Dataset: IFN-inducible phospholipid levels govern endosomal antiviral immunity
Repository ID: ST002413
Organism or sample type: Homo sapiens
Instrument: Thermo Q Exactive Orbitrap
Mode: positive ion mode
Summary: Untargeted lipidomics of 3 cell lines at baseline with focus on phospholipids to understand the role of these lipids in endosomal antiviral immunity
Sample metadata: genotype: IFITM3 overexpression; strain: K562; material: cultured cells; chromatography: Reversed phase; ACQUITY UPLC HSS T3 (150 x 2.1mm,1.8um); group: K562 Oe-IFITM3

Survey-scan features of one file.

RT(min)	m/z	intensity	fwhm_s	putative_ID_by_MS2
1.17	154.120	4.0e5	7
1.17	305.157	3.5e5	4
1.17	277.105	1.7e5	4
1.17	321.131	1.2e5	4
1.17	344.228	1.1e5	4
1.17	432.281	1.0e5	4
1.20	157.084	1.8e5	4
1.20	245.186	1.7e5	5
1.36	226.180	2.9e5	4	C13H24NO2+
1.36	266.173	1.9e5	2
1.36	244.191	1.8e5	4
1.36	130.159	1.4e5	6
1.39	210.135	6.4e5	5
1.42	382.866	1.6e5	31
1.48	316.212	4.1e5	5	C16H30NO5+
1.48	170.154	3.1e5	33
1.62	164.930	2.3e5	32
1.65	183.078	7.3e5	4
1.65	159.042	1.5e5	4
1.65	155.047	1.4e5	4
1.87	485.359	1.3e5	7
1.99	261.112	1.8e5	4
2.21	181.029	3.4e5	240
2.21	184.082	1.7e5	245
2.21	140.002	1.1e5	258
2.23	140.986	1.6e5	347
2.35	199.001	2.9e5	345
2.36	466.176	1.6e5	5
2.36	449.149	1.1e5	5
2.51	200.997	1.1e5	331
2.69	141.139	1.4e6	47
2.72	169.170	4.5e5	47
2.75	445.234	3.2e5	4
2.75	387.180	1.2e5	4
2.94	158.154	1.3e5	5
3.03	199.999	5.0e5	357
3.45	141.139	1.6e6	46
3.46	169.170	8.2e5	44
3.69	272.259	1.1e5	5
3.73	343.296	3.7e5	4
3.76	383.269	3.2e6	4
3.76	455.388	1.1e6	4
3.76	441.372	1.0e6	4
3.76	412.320	9.7e5	4
3.76	311.126	5.8e5	5
3.76	469.403	4.2e5	4
3.76	170.154	3.8e5	167
3.76	471.383	1.8e5	4
3.76	599.263	1.4e5	4
3.78	354.285	2.7e5	40	C17H40NO6+
3.88	445.246	1.2e5	5
4.06	301.285	8.0e5	7
4.06	240.232	1.1e5	7
4.34	169.170	1.2e6	53	C10H21N2+
4.49	169.170	1.2e6	29	C10H21N2+
4.58	274.274	1.1e5	54
4.71	153.139	3.5e5	214	C9H17N2+
4.76	170.154	3.8e5	31
4.83	304.300	1.7e6	9	C21H38N [M]+
4.94	279.159	3.0e5	32
4.94	149.023	2.7e5	42
4.94	371.327	1.6e5	4
4.94	209.081	1.0e5	42
5.01	170.154	3.8e5	9
5.01	267.172	1.2e5	22
5.01	399.251	1.0e5	5
5.04	478.322	1.5e5	8
5.04	854.584	1.3e5	24
5.07	170.154	3.9e5	9
5.10	810.557	2.1e5	22	C41H80NO14+
5.10	169.170	1.2e6	11
5.16	766.531	3.2e5	22
5.22	169.170	1.2e6	4
5.22	722.505	3.8e5	24
5.23	645.411	6.4e5	5
5.23	604.384	2.2e5	5
5.23	609.340	1.8e5	5
5.28	678.479	4.9e5	23
5.31	169.170	1.1e6	5
5.32	329.316	2.7e5	6
5.35	634.452	5.5e5	22	Nonoxynol-9, C33H60O10 [M+NH4]+
5.35	230.248	3.8e5	54
5.41	590.426	5.6e5	23
5.46	298.347	1.6e5	7
5.52	546.400	5.1e5	24	C29H56NO8+
5.56	732.547	1.3e5	5	C36H78NO13+
5.62	502.374	4.0e5	23	C27H52NO7+
5.62	688.521	2.3e5	5
5.71	644.494	3.4e5	5
5.71	458.348	2.8e5	24
5.71	499.374	1.2e5	22	C27H51N2O6+
5.78	600.468	7.2e5	4
5.80	455.348	1.4e5	21	C25H47N2O5+
5.80	414.321	1.2e5	22	C23H44NO5+
5.86	556.442	7.4e5	5
5.87	169.170	1.2e6	55
5.92	496.340	2.2e5	4	C24H51NO7P+
5.95	512.416	8.1e5	5
5.96	332.331	5.3e5	11	C23H42N [M]+
5.99	198.205	3.2e5	122
6.01	209.201	2.8e5	88
6.04	468.390	6.0e5	5
6.04	658.510	1.5e5	12
6.07	197.201	2.5e6	122
6.11	614.484	2.0e5	13
6.13	496.340	1.2e6	4	LPC 16:0, C24H50NO7P [M+H]+
6.13	424.363	3.6e5	4
6.19	570.458	2.8e5	14	C29H64NO9+
6.25	380.337	1.0e5	5
6.29	526.432	3.7e5	11	C27H60NO8+
6.35	522.356	2.8e5	5	LPC 18:1, C26H52NO7P [M+H]+
6.38	482.405	3.7e5	12	C25H56NO7+
6.38	326.378	2.7e5	9
6.44	428.385	1.2e5	11
6.50	760.579	1.1e5	5
6.50	438.379	2.4e5	11
6.56	716.552	2.3e5	4
6.56	410.374	1.5e5	11
6.63	672.526	5.0e5	5
6.63	170.154	4.4e5	96
6.63	394.353	1.0e5	15	C21H48NO5+
6.72	628.499	8.0e5	4	C32H70NO10+
6.74	258.279	1.2e5	61
6.75	169.170	1.2e6	31
6.80	584.473	1.0e6	4
6.84	169.170	1.2e6	5
6.87	524.372	1.1e5	5	C26H55NO7P+
6.89	540.447	1.1e6	4
6.92	169.170	1.3e6	10
6.93	132.138	4.4e6	210	C7H18NO+
6.99	496.421	8.5e5	4
6.99	501.376	1.0e5	4
7.07	524.371	7.6e5	4	LPC 18:0, C26H54NO7P [M+H]+
7.10	452.395	3.3e5	5
7.10	457.350	1.2e5	5
7.22	598.489	1.1e5	4
7.22	408.369	1.1e5	13
7.23	412.390	1.9e5	11
7.32	554.463	1.2e5	4
7.41	510.437	1.1e5	5
7.59	153.139	5.0e5	171	C9H17N2+
7.59	444.380	9.1e5	5
7.59	228.196	2.6e5	5
7.59	408.308	1.6e5	5
7.71	169.170	1.3e6	42
7.71	156.158	3.6e5	283
7.83	444.380	7.9e5	5
7.83	408.308	1.2e5	5
7.83	228.196	2.7e5	5	C13H26NO2+
7.95	221.222	1.4e6	190
7.95	146.154	5.7e5	227	C8H20NO+
8.15	310.310	3.1e5	5
8.18	381.298	1.5e5	5
8.21	235.238	4.1e6	228
8.21	207.207	2.0e5	189
8.31	336.326	1.3e5	5	C22H42NO+
8.37	391.284	6.9e5	5
8.37	449.337	2.0e5	5
8.37	413.266	1.6e5	5
8.37	149.023	1.4e5	7
8.45	371.316	4.8e5	5	Di(2-ethylhexyl) adipate, C22H42O4 [M+H]+
8.45	393.298	1.6e5	4
8.49	249.254	3.1e6	242
8.49	236.241	5.3e5	217
8.49	264.273	1.4e5	241
8.80	338.342	9.6e6	4
8.80	360.324	9.9e5	4
8.80	675.676	2.6e5	4
8.80	321.315	1.8e5	4	C22H41O+
8.80	396.395	1.5e5	5
8.84	419.316	2.3e5	14
9.10	433.331	1.3e5	11
9.19	200.060	3.1e5	548
9.22	139.988	2.1e5	162
9.22	219.091	1.8e5	148
9.31	505.400	1.1e5	12
9.33	447.347	4.1e5	12
9.33	469.329	1.1e5	12
9.36	366.373	1.8e5	4
9.36	340.358	1.1e5	4
9.37	531.408	1.1e5	4
9.40	564.430	1.0e5	5
9.49	703.575	8.6e5	5
9.49	219.030	2.4e5	164
9.49	725.557	2.1e5	5
9.57	732.554	1.6e5	10
9.60	170.154	8.8e5	126
9.66	758.569	3.7e5	7	PC 34:2, C42H80NO8P [M+H]+
9.68	183.186	1.6e6	316	C11H23N2+
9.68	170.154	8.8e5	5
9.71	686.557	1.2e5	7
9.75	784.585	2.1e5	9
9.77	1194.819	2.7e5	4
9.90	734.569	2.3e5	6
9.90	159.019	1.0e5	163
9.93	724.528	9.9e4	5	C41H75NO7P+
9.95	760.585	1.6e6	7	PC 34:1, C42H82NO8P [M+H]+
9.96	782.567	3.2e5	7	C42H82NNaO8P+
9.96	750.543	1.2e5	12	C43H77NO7P+
10.01	718.538	1.5e5	5
10.01	810.599	1.1e5	7
10.01	786.601	6.2e5	9	PC 36:2, C44H84NO8P [M+H]+
10.01	808.583	1.1e5	9
10.04	768.554	2.0e5	5	C43H79NO8P+
10.07	744.554	2.7e5	7	C41H79NO8P+
10.07	714.588	2.0e5	5
10.07	794.569	1.4e5	4
10.12	774.601	1.2e5	9
10.16	744.589	1.1e5	7
10.18	284.972	1.7e5	165
10.18	186.995	1.2e5	128
10.21	702.543	2.2e5	7
10.22	746.605	2.5e5	9
10.25	752.559	2.0e5	5
10.27	762.600	1.5e5	8
10.27	778.575	1.4e5	5
10.28	728.559	1.3e5	7
10.28	531.441	1.2e5	11
10.31	788.616	8.5e5	8	PC 36:1, C44H86NO8P [M+H]+
10.31	746.569	5.4e5	6
10.31	810.598	1.5e5	9
10.31	768.552	1.1e5	6
10.33	170.154	1.1e6	40
10.36	169.170	3.1e6	123
10.36	183.186	2.0e6	40	C11H23N2+
10.36	368.425	1.7e5	63
10.36	764.574	2.7e6	5
10.36	663.454	1.7e6	5
10.36	750.558	1.2e6	5
10.36	721.507	6.0e5	5
10.36	680.480	4.7e5	5
10.36	685.436	1.7e5	5
10.39	589.446	1.2e5	8
10.45	568.566	2.4e5	5
10.48	600.520	3.9e5	5	TG 32:0, C35H66O6 [M+NH4]+
10.50	730.575	3.1e5	7
10.50	603.462	1.0e5	7
10.56	169.170	3.3e6	13
10.56	170.154	1.2e6	13
10.56	156.138	5.5e5	118	C9H18NO+
10.56	813.685	1.5e5	9	C47H94N2O6P+
10.57	774.637	1.4e5	11	PC O-36:1, C44H88NO7P [M+H]+
10.57	787.669	1.2e5	7
10.59	586.541	1.6e5	5
10.60	551.504	1.2e5	5	C35H67O4+
10.60	591.496	1.0e5	5
10.63	268.999	1.9e5	157
10.63	612.557	1.5e5	5
10.65	638.572	1.2e5	5	DG 36:2, C39H72O5 [M+NH4]+
10.75	628.551	6.0e5	5
10.75	669.578	1.1e5	5	C39H77N2O6+
10.80	812.697	1.2e5	4	HexCer 42:1;O2, C48H93NO8 [M+H]+
10.83	614.572	2.1e5	5	DG 34:0, C37H72O5 [M+NH4]+
10.85	579.535	1.1e5	5
10.86	640.588	1.1e5	4
10.86	648.629	1.0e5	5
10.88	815.700	1.9e5	9	SM 42:1;O2, C47H95N2O6P [M+H]+
10.89	169.170	3.4e6	23
10.95	170.154	1.3e6	23
10.95	772.274	1.4e5	5
10.95	624.629	1.2e5	5
10.95	650.645	1.1e5	5
10.95	697.609	1.0e5	5	C41H81N2O6+
10.97	656.583	7.5e5	5	TG 36:0, C39H74O6 [M+NH4]+
11.00	682.598	1.1e5	5	TG 38:1, C41H76O6 [M+NH4]+
11.06	642.603	1.6e5	4	DG 36:0, C39H76O5 [M+NH4]+
11.06	607.566	1.1e5	4
11.09	650.645	3.0e5	3	Cer 42:1;O2, C42H83NO3 [M+H]+
11.09	632.634	1.2e5	3	Cer 42:1;O2, C42H83NO3 [M+H-H2O]+
11.12	732.617	1.7e5	5
11.15	699.595	1.1e6	5
11.15	757.648	3.6e5	5
11.15	800.716	3.2e5	5
11.15	786.700	1.6e5	3
11.15	678.676	1.3e5	4
11.15	721.577	9.9e4	4
11.15	684.613	8.6e5	5	TG 38:0, C41H78O6 [M+NH4]+
11.15	652.660	3.6e5	5
11.18	710.629	1.1e5	5	TG 40:1, C43H80O6 [M+NH4]+
11.24	141.139	8.2e6	288
11.24	127.123	3.8e6	323
11.24	169.170	3.7e6	28
11.24	156.158	9.7e5	174
11.26	778.659	1.8e5	54
11.26	645.561	1.2e5	5
11.32	842.708	1.2e5	7
11.33	712.645	7.7e5	5	C43H86NO6+
11.35	369.352	4.6e5	6	C27H45+
11.35	367.336	3.0e5	6
11.35	738.660	1.8e5	5
11.35	680.691	1.7e5	5
11.38	764.676	1.0e5	5
11.39	170.154	1.5e6	28
11.39	284.222	1.5e5	194	C16H30NO3+
11.39	856.723	1.1e5	7
11.44	870.739	1.6e5	7
11.47	740.676	5.4e5	5
11.50	766.692	3.4e5	4
11.50	155.154	1.0e7	188	C9H19N2+
11.50	169.170	3.7e6	121
11.50	183.186	2.4e6	183	C11H23N2+
11.50	128.127	3.2e5	316
11.50	383.331	1.9e5	6
11.53	792.707	2.9e5	5
11.53	754.692	2.1e5	6
11.53	818.723	1.9e5	6
11.55	844.738	1.1e5	7
11.56	780.707	2.5e5	5	C48H94NO6+
11.56	898.770	1.6e5	6
11.56	870.754	1.3e5	7
11.58	880.717	3.3e5	4
11.58	806.723	2.5e5	5
11.59	832.739	1.2e5	6
11.61	896.768	1.4e5	8
11.62	768.707	6.8e5	4
11.62	794.723	6.6e5	5
11.62	185.165	1.2e5	242
11.62	922.785	1.1e5	7
11.64	820.738	6.9e5	7	C51H98NO6+
11.64	700.627	4.6e5	5
11.64	135.084	2.1e5	260
11.64	171.157	1.9e5	227
11.65	142.142	7.1e5	195
11.65	846.754	4.6e5	6	TG 50:3, C53H96O6 [M+NH4]+
11.67	782.723	5.3e5	5
11.67	872.770	5.1e5	5
11.68	898.785	4.4e5	6
11.68	808.738	4.1e5	5
11.70	834.754	3.1e5	7
11.71	860.770	1.6e5	5
11.73	924.799	2.6e5	5	C59H106NO6+
11.73	950.816	1.3e5	8
11.74	796.738	7.8e5	5
11.76	874.785	1.5e6	5
11.76	848.770	1.5e6	5
11.76	822.754	1.1e6	5
11.77	900.801	8.2e5	5
11.79	810.754	5.9e5	5
11.79	836.770	4.5e5	5	C52H98O6 [M+NH4]+
11.82	862.785	4.1e5	5	TG 51:2, C54H100O6 [M+NH4]+
11.82	888.801	2.0e5	5
11.82	142.123	3.9e5	201
11.82	926.816	2.3e5	7
11.82	952.830	1.5e5	5
11.85	170.154	1.7e6	116
11.85	184.170	2.0e5	221
11.85	156.138	8.1e5	168	C9H18NO+
11.87	155.154	1.0e7	9	C9H19N2+
11.87	876.801	3.8e6	3
11.87	902.816	2.1e6	4	TG 54:3, C57H104O6 [M+NH4]+
11.87	850.785	2.0e6	4
11.87	824.769	8.9e5	4
11.87	153.139	5.9e5	343	C9H17N2+
11.87	128.107	2.1e5	255
11.87	917.829	1.7e5	6
11.87	138.128	1.3e5	240	C9H16N+
11.87	881.756	1.0e5	4
11.87	897.730	1.0e5	3
11.88	928.831	2.3e5	6	C59H106O6 [M+NH4]+
11.93	864.801	3.6e5	5	C54H102O6 [M+NH4]+
11.93	890.817	3.3e5	5
11.93	838.785	2.9e5	5	C52H100O6 [M+NH4]+
12.00	904.832	1.7e6	5
12.00	878.816	1.6e6	5
12.00	930.848	3.0e5	5
12.00	852.801	2.9e5	5
12.03	688.603	1.2e5	4	CE 20:5, C47H74O2 [M+NH4]+
12.06	892.832	1.7e5	5
12.06	866.816	1.1e5	5
12.11	862.822	2.5e5	5	C55H104O5 [M+NH4]+
12.11	836.806	2.3e5	5
12.11	958.879	1.0e5	5
12.14	906.848	4.9e5	4
12.14	369.351	4.3e5	5
12.14	664.602	3.5e5	5	CE 18:3, C45H74O2 [M+NH4]+
12.14	932.863	2.3e5	5	C59H114NO6+
12.14	880.832	1.7e5	5
12.17	690.618	1.1e5	5	CE 20:4, C47H76O2 [M+NH4]+
12.26	864.837	2.8e5	5
12.26	890.853	1.1e5	5
12.26	960.895	1.1e5	5
12.28	369.352	5.4e5	5
12.28	666.618	2.8e5	5	CE 18:2, C45H76O2 [M+NH4]+
12.41	142.142	6.3e5	26
12.46	369.352	1.3e5	5
12.66	239.225	1.0e5	74
13.06	180.109	1.8e5	43
13.06	153.090	1.4e5	50
13.40	215.176	1.4e5	487	C11H23N2O2+
13.40	167.154	1.2e5	422	C10H19N2+
13.41	368.425	1.1e5	7
13.43	296.068	5.2e5	5
13.43	215.004	3.6e5	5
13.43	217.001	2.9e5	5
13.43	295.070	2.0e5	5
13.43	268.061	2.0e5	7
13.43	301.064	1.9e5	5
13.43	218.999	1.6e5	4
13.43	210.008	1.4e5	5
13.43	220.037	3.1e6	4
